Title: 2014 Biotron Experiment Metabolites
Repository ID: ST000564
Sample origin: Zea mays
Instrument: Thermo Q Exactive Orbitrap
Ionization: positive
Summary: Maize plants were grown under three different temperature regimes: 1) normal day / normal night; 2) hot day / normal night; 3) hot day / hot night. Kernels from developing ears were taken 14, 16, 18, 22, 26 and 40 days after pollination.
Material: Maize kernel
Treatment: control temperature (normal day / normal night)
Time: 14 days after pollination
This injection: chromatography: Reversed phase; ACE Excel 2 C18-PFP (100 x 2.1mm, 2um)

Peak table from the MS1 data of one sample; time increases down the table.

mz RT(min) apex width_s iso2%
130.0867 0.69 1.6e6 2 -
203.2237 0.69 4.1e5 10 -
215.0881 0.69 3.8e5 2 -
334.9115 0.69 1.1e5 1 -
301.0743 0.69 1.1e5 1 -
284.9348 0.69 6.6e5 1 -
350.8859 0.69 6.6e5 2 -
518.8106 0.69 5.5e5 1 67
286.9327 0.69 2.3e5 2 -
266.9241 0.69 2.1e5 1 -
220.9313 0.69 2.0e5 2 -
241.0439 0.69 1.6e5 1 -
306.8902 0.69 1.5e5 1 -
366.8636 0.69 1.4e5 1 -
304.8934 0.70 5.2e5 2 -
289.1168 0.70 4.3e5 2 -
472.8175 0.70 4.1e5 2 43
388.8550 0.70 3.3e5 2 -
434.8478 0.70 3.2e5 1 -
324.8619 0.70 3.1e5 2 -
352.8170 0.70 2.1e5 2 -
556.7775 0.70 2.0e5 1 -
170.9546 0.70 1.9e5 2 -
294.8677 0.70 1.9e5 2 -
253.0444 0.70 1.6e5 1 -
420.9675 0.70 1.5e5 1 -
168.9217 0.70 1.2e5 2 -
390.8520 0.70 1.2e5 1 -
240.9012 0.70 1.2e5 1 -
268.8560 0.70 1.2e5 2 -
337.0054 0.70 1.1e5 1 -
408.8245 0.70 1.1e5 2 -
404.8283 0.70 1.7e6 2 40
488.7895 0.70 1.3e6 2 54
572.7521 0.70 5.4e5 2 -
336.8442 0.70 5.2e5 2 -
98.0011 0.70 4.9e5 5 -
106.9514 0.70 4.8e5 4 -
252.8832 0.70 3.5e5 2 -
656.7138 0.70 3.2e5 2 -
